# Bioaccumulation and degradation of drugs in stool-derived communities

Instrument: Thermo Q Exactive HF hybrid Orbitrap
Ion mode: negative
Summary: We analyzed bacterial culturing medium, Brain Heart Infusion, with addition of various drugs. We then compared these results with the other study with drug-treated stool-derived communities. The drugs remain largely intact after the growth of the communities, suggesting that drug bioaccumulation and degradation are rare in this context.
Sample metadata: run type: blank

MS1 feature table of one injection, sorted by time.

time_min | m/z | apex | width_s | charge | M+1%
2.60 | 229.9009 | 6.4e4 | 4 | - | -
2.60 | 159.9385 | 5.8e4 | 10 | - | -
2.60 | 130.9357 | 4.6e4 | 15 | - | -
2.60 | 284.8413 | 4.4e4 | 4 | - | -
2.60 | 286.8412 | 4.2e4 | 8 | - | -
2.60 | 213.9106 | 4.0e4 | 11 | - | -
2.60 | 332.8466 | 3.4e4 | 4 | - | -
2.60 | 254.8526 | 3.2e4 | 11 | - | -
2.60 | 324.8338 | 2.8e4 | 3 | - | -
2.60 | 333.0181 | 2.6e4 | 10 | - | -
2.60 | 112.0032 | 2.4e4 | 2 | - | -
2.60 | 335.9123 | 2.0e4 | 3 | - | -
2.61 | 260.9163 | 1.7e5 | 11 | - | -
2.61 | 199.8507 | 1.1e5 | 9 | - | -
2.61 | 217.8537 | 5.5e4 | 9 | - | -
2.61 | 238.9127 | 5.4e4 | 8 | - | -
2.61 | 162.9305 | 4.5e4 | 12 | - | -
2.61 | 351.8677 | 3.6e4 | 7 | - | -
2.61 | 542.8222 | 3.4e4 | 4 | - | -
2.61 | 119.0535 | 2.5e4 | 2 | - | -
2.61 | 371.8837 | 2.3e4 | 3 | - | -
2.61 | 192.9330 | 2.1e4 | 2 | - | -
2.61 | 159.1020 | 2.1e4 | 3 | - | -
2.61 | 194.9549 | 1.9e4 | 4 | - | -
2.61 | 146.9225 | 1.7e5 | 5 | - | -
2.61 | 129.0185 | 1.1e5 | 3 | - | -
2.61 | 294.8310 | 8.6e4 | 4 | - | -
2.61 | 257.8566 | 6.0e4 | 5 | - | -
2.61 | 474.8341 | 5.3e4 | 3 | - | -
2.61 | 388.8419 | 5.0e4 | 3 | - | -
2.61 | 208.9342 | 4.9e4 | 4 | - | -
2.61 | 174.8634 | 4.8e4 | 3 | - | -
2.61 | 137.8911 | 4.2e4 | 9 | - | -
2.61 | 312.9279 | 4.2e4 | 3 | - | -
2.61 | 257.8465 | 4.0e4 | 11 | - | -
2.61 | 214.8590 | 3.3e4 | 4 | - | -
2.61 | 190.9328 | 2.8e4 | 6 | - | -
2.61 | 242.8732 | 2.6e4 | 10 | - | -
2.61 | 393.8316 | 2.6e4 | 11 | - | -
2.61 | 266.8824 | 2.6e4 | 2 | - | -
2.61 | 237.8710 | 2.6e4 | 2 | - | -
2.61 | 108.9348 | 2.6e4 | 10 | - | -
2.61 | 200.8508 | 2.5e4 | 5 | - | -
2.61 | 196.9215 | 2.5e4 | 3 | - | -
2.61 | 403.8785 | 2.3e4 | 3 | - | -
2.61 | 290.8538 | 2.2e4 | 3 | - | -
2.61 | 206.9055 | 2.1e4 | 3 | - | -
2.61 | 104.9281 | 2.0e4 | 3 | - | -
2.62 | 338.8590 | 4.7e4 | 3 | - | -
2.62 | 472.8338 | 4.1e4 | 5 | - | -
2.62 | 289.9368 | 3.0e4 | 2 | - | -
2.62 | 68.0132 | 3.0e4 | 5 | - | -
2.62 | 209.9187 | 2.5e4 | 3 | - | -
2.62 | 128.0082 | 2.3e4 | 8 | - | -
2.62 | 138.8894 | 2.2e4 | 2 | - | -
2.62 | 275.9060 | 2.0e4 | 5 | - | -
2.63 | 140.9852 | 8.6e4 | 3 | - | -
2.63 | 408.8233 | 6.3e4 | 4 | - | -
2.63 | 174.8866 | 6.2e4 | 12 | - | -
2.63 | 119.9067 | 5.8e4 | 9 | - | -
2.63 | 325.8442 | 5.3e4 | 12 | - | -
2.63 | 218.8531 | 4.1e4 | 5 | - | -
2.63 | 385.8735 | 4.0e4 | 11 | - | -
2.63 | 231.8659 | 3.2e4 | 3 | - | -
2.63 | 140.0345 | 2.8e4 | 8 | - | -
2.63 | 410.8233 | 2.8e4 | 4 | - | -
2.63 | 122.9747 | 2.4e4 | 6 | - | -
2.63 | 190.8792 | 2.3e4 | 4 | - | -
2.63 | 240.9108 | 6.9e4 | 3 | - | -
2.63 | 417.8546 | 5.6e4 | 4 | - | -
2.63 | 303.8961 | 3.7e4 | 4 | - | -
2.64 | 132.8994 | 6.5e4 | 9 | - | -
2.64 | 325.8622 | 3.4e4 | 4 | - | -
2.64 | 113.3230 | 2.3e4 | 8 | - | -
2.65 | 135.8940 | 1.2e5 | 9 | - | -
2.65 | 121.9432 | 5.3e4 | 12 | - | -
2.65 | 205.0090 | 2.2e4 | 3 | - | -
2.65 | 133.0132 | 8.1e4 | 1 | - | -
2.65 | 306.9775 | 7.6e4 | 3 | - | -
2.65 | 374.9650 | 4.4e4 | 3 | - | -
2.65 | 198.9663 | 3.3e4 | 7 | - | -
2.66 | 353.0383 | 2.0e5 | 2 | - | -
2.66 | 118.9261 | 1.8e5 | 15 | - | -
2.66 | 372.9644 | 1.6e5 | 2 | - | -
2.66 | 185.9469 | 1.4e5 | 3 | - | -
2.66 | 190.9837 | 1.3e5 | 2 | - | -
2.66 | 287.0466 | 1.2e5 | 2 | - | -
2.66 | 421.0261 | 1.1e5 | 2 | - | -
2.66 | 226.9605 | 1.0e5 | 2 | - | -
2.66 | 300.9201 | 9.5e4 | 15 | - | -
2.66 | 103.9756 | 9.3e4 | 7 | - | -
2.66 | 91.0183 | 8.8e4 | 20 | - | -
2.66 | 185.0063 | 8.0e4 | 2 | - | -
2.66 | 234.9940 | 7.7e4 | 2 | - | -
2.66 | 142.9433 | 6.9e4 | 3 | - | -
2.66 | 135.0292 | 6.6e4 | 2 | - | -
2.66 | 351.0379 | 6.5e4 | 2 | - | -
2.66 | 192.9991 | 6.3e4 | 2 | - | -
2.66 | 240.9852 | 5.9e4 | 3 | - | -
2.66 | 221.9026 | 5.7e4 | 3 | - | -
2.66 | 189.9398 | 5.4e4 | 5 | - | -
2.66 | 115.0029 | 5.1e4 | 4 | - | -
2.66 | 116.9228 | 4.9e4 | 12 | - | -
2.66 | 217.0128 | 4.8e4 | 3 | - | -
2.66 | 143.0343 | 4.5e4 | 24 | - | -
2.66 | 192.9839 | 4.5e4 | 3 | - | -
2.66 | 328.0481 | 4.4e4 | 1 | - | -
2.66 | 255.0264 | 4.3e4 | 4 | - | -
2.66 | 111.0077 | 4.0e4 | 4 | - | -
2.66 | 175.9240 | 3.6e4 | 17 | - | -
2.66 | 161.9348 | 3.4e4 | 9 | - | -
2.66 | 130.9568 | 3.0e4 | 9 | - | -
2.66 | 257.0054 | 2.8e4 | 11 | - | -
2.66 | 253.9800 | 2.7e4 | 2 | - | -
2.66 | 331.9698 | 2.4e4 | 2 | - | -
2.66 | 163.0396 | 2.4e4 | 3 | - | -
2.66 | 299.0160 | 2.4e4 | 21 | - | -
2.66 | 186.0768 | 2.2e4 | 4 | - | -
2.66 | 175.8869 | 1.9e4 | 4 | - | -
2.67 | 179.0556 | 2.1e5 | 3 | - | -
2.67 | 188.9411 | 2.0e5 | 3 | 1 | 14
2.67 | 186.9335 | 1.5e5 | 2 | - | -
2.67 | 140.9853 | 1.4e5 | 7 | - | -
2.67 | 269.9699 | 1.3e5 | 2 | - | -
2.67 | 157.9306 | 1.3e5 | 3 | - | -
2.67 | 147.0292 | 1.3e5 | 3 | - | -
2.67 | 91.0583 | 9.5e4 | 2 | - | -
2.67 | 202.9970 | 8.7e4 | 3 | - | -
2.67 | 355.0337 | 8.1e4 | 2 | - | -
2.67 | 301.0117 | 5.2e4 | 3 | - | -
2.67 | 159.0461 | 5.1e4 | 2 | - | -
2.67 | 283.0505 | 4.8e4 | 1 | - | -
2.67 | 345.9802 | 4.7e4 | 2 | - | -
2.67 | 103.0028 | 4.5e4 | 3 | - | -
2.67 | 174.9813 | 3.6e4 | 1 | - | -
2.67 | 173.0026 | 2.8e4 | 5 | - | -
2.67 | 135.0098 | 2.7e4 | 9 | - | -
2.67 | 195.9132 | 2.5e4 | 4 | - | -
2.67 | 171.0068 | 2.5e4 | 5 | - | -
2.67 | 112.0396 | 2.3e4 | 7 | - | -
2.67 | 369.0360 | 2.1e4 | 5 | - | -
2.67 | 440.9523 | 8.0e4 | 3 | - | -
2.67 | 149.0069 | 6.9e4 | 3 | - | -
2.67 | 176.9975 | 5.9e4 | 7 | - | -
2.67 | 143.9513 | 5.8e4 | 2 | - | -
2.67 | 249.9422 | 4.6e4 | 2 | - | -
2.67 | 165.0187 | 4.5e4 | 3 | - | -
2.67 | 289.0118 | 4.4e4 | 6 | - | -
2.67 | 300.9319 | 4.1e4 | 8 | - | -
2.67 | 288.9612 | 3.8e4 | 2 | - | -
2.67 | 203.9364 | 3.6e4 | 5 | - | -
2.67 | 463.9154 | 3.5e4 | 2 | - | -
2.67 | 210.9688 | 3.4e4 | 9 | - | -
2.67 | 305.0230 | 3.4e4 | 15 | - | -
2.67 | 234.1579 | 3.1e4 | 17 | - | -
2.67 | 271.0211 | 2.8e4 | 4 | - | -
2.67 | 145.9302 | 2.8e4 | 8 | - | -
2.67 | 210.9313 | 2.7e4 | 5 | - | -
2.67 | 134.8909 | 2.6e4 | 4 | - | -
2.67 | 287.0324 | 2.5e4 | 2 | - | -
2.67 | 307.0025 | 2.4e4 | 6 | - | -
2.67 | 143.9148 | 2.3e4 | 2 | - | -
2.68 | 119.9462 | 1.3e5 | 13 | - | -
2.68 | 116.9037 | 1.1e5 | 6 | - | -
2.68 | 224.9988 | 3.4e4 | 5 | - | -
2.68 | 138.9868 | 3.4e4 | 5 | - | -
2.68 | 171.9463 | 3.3e4 | 4 | - | -
2.68 | 337.0298 | 3.0e4 | 11 | - | -
2.68 | 271.8968 | 2.7e4 | 5 | - | -
2.68 | 239.0147 | 2.6e4 | 6 | - | -
2.68 | 108.0447 | 2.6e4 | 3 | - | -
2.68 | 353.0254 | 2.6e4 | 5 | - | -
2.68 | 190.9229 | 2.6e4 | 3 | - | -
2.68 | 124.9542 | 2.4e4 | 11 | - | -
2.68 | 239.8712 | 2.3e4 | 3 | - | -
2.68 | 316.8902 | 2.0e4 | 4 | - | -
2.69 | 316.9091 | 5.1e4 | 11 | - | -
2.69 | 142.9809 | 4.6e4 | 2 | - | -
2.69 | 194.0818 | 3.6e4 | 9 | - | -
2.69 | 308.9728 | 3.1e4 | 3 | - | -
2.69 | 262.9118 | 4.3e4 | 6 | - | -
2.69 | 178.0505 | 3.2e4 | 6 | - | -
2.69 | 256.9206 | 3.0e4 | 6 | - | -
2.69 | 148.9384 | 2.8e4 | 6 | - | -
2.69 | 205.0288 | 2.3e4 | 2 | - | -
2.70 | 229.9008 | 3.3e4 | 5 | - | -
2.70 | 400.8570 | 3.0e4 | 11 | - | -
2.70 | 159.1021 | 2.6e4 | 6 | - | -
2.70 | 339.0086 | 2.2e4 | 5 | - | -
2.70 | 205.0090 | 2.0e4 | 3 | - | -
2.70 | 139.9983 | 1.9e4 | 3 | - | -
2.70 | 386.8416 | 6.7e4 | 7 | - | -
2.70 | 312.8363 | 2.7e4 | 3 | - | -
2.70 | 319.0388 | 2.0e4 | 3 | - | -
2.70 | 319.0024 | 2.0e4 | 5 | - | -
2.71 | 214.8795 | 6.1e4 | 7 | - | -
2.71 | 240.8708 | 5.5e4 | 10 | - | -
2.71 | 127.0004 | 5.3e4 | 9 | - | -
2.71 | 226.9947 | 4.2e4 | 20 | - | -
2.71 | 155.8650 | 2.5e4 | 5 | - | -
